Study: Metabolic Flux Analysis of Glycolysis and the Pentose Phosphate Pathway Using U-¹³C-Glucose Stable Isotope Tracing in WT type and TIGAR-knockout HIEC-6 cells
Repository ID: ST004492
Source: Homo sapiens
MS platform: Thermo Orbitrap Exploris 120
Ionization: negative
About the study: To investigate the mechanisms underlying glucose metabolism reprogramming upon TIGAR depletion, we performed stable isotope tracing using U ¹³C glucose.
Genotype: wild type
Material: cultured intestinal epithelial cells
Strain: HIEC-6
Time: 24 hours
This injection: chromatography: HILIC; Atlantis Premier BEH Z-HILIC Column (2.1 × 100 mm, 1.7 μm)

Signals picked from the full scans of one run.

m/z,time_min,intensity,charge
1015.0318,4.15,6.3e5,-
964.0548,4.15,5.4e5,-
308.0309,4.15,6.3e5,-
446.9816,4.15,6.1e5,-
305.0140,4.16,1.6e6,-
79.5607,4.16,1.5e6,-
649.0092,4.16,1.2e6,-
609.9945,4.16,4.7e5,-
387.0108,4.17,2.0e6,-
937.0034,4.17,5.3e5,-
973.0279,4.18,1.8e6,-
879.5457,4.18,6.2e5,-
580.0588,4.18,5.1e5,-
891.0249,4.18,1.0e6,-
575.9969,4.18,5.2e5,-
269.8394,4.18,4.0e5,-
973.5291,4.19,8.0e5,-
822.0061,4.20,8.3e5,-
76.2561,4.20,5.3e5,-
932.0264,4.20,1.4e6,-
813.0156,4.20,5.9e5,-
574.9935,4.20,1.9e6,-
223.0274,4.20,7.2e5,-
117.2579,4.20,3.4e5,-
591.0246,4.21,5.6e5,-
726.9938,4.21,4.6e5,-
137.7590,4.21,3.9e5,-
388.0380,4.22,3.9e5,-
644.9911,4.22,6.4e5,-
447.0667,4.22,5.1e5,-
1015.0320,4.22,4.5e5,-
96.7570,4.22,3.9e5,-
305.0115,4.23,1.2e6,-
159.9392,4.23,4.2e5,-
141.1303,4.23,3.9e5,-
140.9731,4.23,3.0e5,-
141.0346,4.23,2.4e5,-
509.0216,4.23,1.1e6,-
387.0427,4.23,1.1e6,-
986.0114,4.23,1.1e6,1
482.9871,4.23,1.0e6,-
119.0543,4.23,4.1e5,-
319.0947,4.23,3.9e5,-
82.0035,4.23,3.1e5,-
114.9493,4.24,4.5e5,-
76.2561,4.24,4.1e5,-
985.5104,4.24,6.0e5,-
780.0010,4.24,5.4e5,-
575.9971,4.24,2.6e5,-
485.0031,4.25,7.4e5,-
551.0587,4.25,7.3e5,-
850.0231,4.25,7.0e5,-
482.9798,4.25,6.5e5,-
564.9848,4.25,3.9e5,-
775.0787,4.25,3.8e5,-
400.9768,4.25,2.8e5,-
944.0069,4.25,1.0e6,-
809.9958,4.25,4.2e5,-
933.0296,4.25,3.3e5,-
920.0014,4.26,2.5e5,-
143.0234,4.26,2.1e5,-
567.0063,4.26,9.8e5,-
387.0099,4.26,8.3e5,-
903.5067,4.26,5.9e5,2
1026.5113,4.26,5.0e5,-
862.5056,4.26,4.9e5,-
821.5041,4.26,3.9e5,-
117.2580,4.26,2.3e5,-
563.9858,4.27,1.5e6,-
731.0123,4.27,8.2e5,-
609.9941,4.27,2.0e5,-
398.9820,4.27,1.0e6,-
891.5267,4.27,4.4e5,-
996.9894,4.27,4.4e5,-
365.0315,4.27,3.0e5,-
480.9850,4.28,1.7e6,-
410.9872,4.28,1.2e6,-
492.9903,4.28,1.0e6,-
645.9889,4.28,9.6e5,-
345.0155,4.28,8.8e5,-
427.0187,4.28,8.5e5,-
562.9879,4.28,8.2e5,-
944.5088,4.28,6.9e5,-
657.9999,4.28,6.9e5,-
955.9871,4.28,3.9e5,-
483.9871,4.28,2.9e5,-
76.2561,4.28,2.3e5,-
892.0280,4.28,2.1e5,-
1026.0096,4.28,7.4e5,-
120.0316,4.28,4.0e5,-
905.0111,4.28,3.4e5,-
403.0002,4.28,3.1e5,-
895.0183,4.28,2.9e5,-
552.0501,4.28,2.2e5,-
99.0063,4.29,4.1e5,-
283.0286,4.29,3.3e5,-
170.0435,4.29,2.2e5,-
463.0124,4.29,2.1e5,-
447.0349,4.29,4.9e5,-
211.0758,4.29,3.7e5,-
961.0006,4.29,3.5e5,-
808.9975,4.29,3.0e5,-
727.9921,4.29,6.7e5,-
305.0117,4.29,5.2e5,-
791.9818,4.30,6.2e5,-
1008.9697,4.30,5.9e5,-
646.9893,4.30,2.5e5,-
316.9788,4.30,6.8e5,-
874.4860,4.30,2.8e5,-
116.0717,4.30,2.8e5,-
70.3376,4.31,1.8e6,-
305.0788,4.31,6.2e5,-
575.0575,4.31,3.7e5,-
915.9604,4.31,2.6e5,-
423.1120,4.31,1.0e6,1
832.9832,4.31,5.5e5,-
70.4491,4.31,3.2e5,-
299.0061,4.31,2.8e5,-
317.9767,4.32,1.7e6,-
956.4894,4.32,3.9e5,-
984.0687,4.32,3.5e5,-
792.4838,4.32,2.6e5,-
505.1151,4.32,2.5e5,-
750.9800,4.32,5.4e5,-
844.9637,4.32,3.7e5,-
165.0420,4.32,3.5e5,-
1037.9899,4.32,3.2e5,-
528.9847,4.32,3.2e5,-
318.9745,4.32,2.8e5,-
709.9784,4.32,2.6e5,-
236.9769,4.33,5.4e5,-
844.0244,4.33,2.5e5,-
551.0583,4.33,2.8e5,-
235.9793,4.33,2.5e5,-
915.4879,4.33,2.0e5,-
873.9846,4.34,4.7e5,-
926.9668,4.34,3.9e5,-
885.9655,4.34,3.1e5,-
247.0451,4.34,5.2e5,-
166.0345,4.34,3.1e5,-
328.0449,4.34,7.5e5,-
902.0663,4.34,6.5e5,1
223.0277,4.34,4.3e5,-
248.0375,4.34,3.6e5,-
833.4848,4.34,2.7e5,-
492.0510,4.35,2.1e6,-
738.0602,4.35,1.5e6,-
820.0632,4.35,1.1e6,1
141.0135,4.35,8.5e5,-
967.9680,4.35,3.0e5,-
783.0260,4.35,2.1e5,-
340.9984,4.35,2.0e5,-
656.0571,4.35,1.8e6,1
100.0404,4.35,5.5e5,-
833.9572,4.35,2.7e5,-
1003.0509,4.35,2.1e5,-
574.0540,4.36,1.7e6,-
410.0479,4.36,1.3e6,-
351.0666,4.36,3.3e5,-
739.0635,4.37,4.4e5,-
195.0614,4.37,2.7e5,-
762.0214,4.37,2.3e5,-
141.0206,4.37,7.5e5,-
493.0544,4.37,3.8e5,-
141.0218,4.38,3.2e5,-
141.0133,4.38,6.3e5,-
860.9951,4.38,2.1e5,-
926.0277,4.38,2.1e5,-
223.0279,4.39,5.0e5,-
390.0006,4.39,2.2e5,-
387.0095,4.39,2.1e5,-
216.0990,4.39,2.0e5,-
218.9583,4.39,3.5e5,-
236.9712,4.40,1.6e6,-
249.0163,4.40,4.2e5,-
168.9893,4.41,5.4e5,-
762.9606,4.41,2.2e5,-
119.0170,4.42,1.0e6,-
158.9391,4.42,1.6e6,-
751.9535,4.42,2.2e5,-
238.9688,4.43,2.7e5,-
217.0030,4.43,4.7e5,-
143.9914,4.43,4.4e5,-
167.0657,4.43,2.4e5,-
191.9838,4.43,6.4e5,-
335.1477,4.44,2.6e5,-
190.9860,4.44,2.2e5,-
92.0345,4.45,3.6e5,-
730.0493,4.45,2.2e5,-
221.0307,4.46,9.6e5,1
194.9058,4.46,8.5e5,-
402.0370,4.46,8.4e5,1
484.0401,4.46,5.9e5,1
648.0463,4.46,4.5e5,1
208.1190,4.46,3.5e5,-
672.0075,4.46,3.3e5,-
754.0104,4.46,3.0e5,-
305.0744,4.46,3.0e5,-
836.0137,4.46,2.4e5,-
566.0431,4.46,5.6e5,1
